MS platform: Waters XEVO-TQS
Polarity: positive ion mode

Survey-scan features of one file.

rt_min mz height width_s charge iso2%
0.63 415.030 9.5e7 9 - -
0.74 139.561 2.7e7 25 - -
0.95 211.585 1.3e8 19 - -
0.95 609.945 1.2e8 13 - -
0.95 610.009 1.2e8 13 - -
0.95 609.817 1.2e8 13 - -
0.95 609.881 1.2e8 13 - -
0.95 610.137 1.1e8 13 - -
0.95 683.874 1.1e8 13 - -
0.95 610.073 1.1e8 13 - -
0.95 609.753 1.1e8 13 - -
0.95 684.002 1.1e8 16 - -
0.95 683.938 1.1e8 28 - -
0.95 609.689 1.1e8 13 - -
0.95 683.810 1.0e8 32 - -
0.95 609.625 1.0e8 13 - -
0.95 684.130 1.0e8 16 - -
0.95 610.201 1.0e8 13 - -
0.95 683.682 1.0e8 25 - -
0.95 683.746 1.0e8 32 - -
0.95 684.066 1.0e8 32 - -
0.95 683.618 9.4e7 25 - -
0.95 610.329 9.4e7 13 - -
0.95 684.195 9.3e7 28 - -
0.95 609.561 9.3e7 13 - -
0.95 683.554 9.0e7 13 - -
0.95 610.265 8.9e7 13 - -
0.95 684.258 8.7e7 25 - -
0.95 684.322 8.4e7 19 - -
0.95 610.393 8.4e7 9 - -
0.95 610.457 8.0e7 13 - -
0.95 683.490 7.6e7 16 - -
0.95 684.771 7.5e7 13 - -
0.95 609.497 7.5e7 13 - -
0.95 684.706 7.4e7 25 - -
0.95 684.835 7.2e7 13 - -
0.95 684.579 7.2e7 32 - -
0.95 610.905 7.1e7 9 - -
0.95 685.219 7.1e7 13 - -
0.95 610.969 7.0e7 13 - -
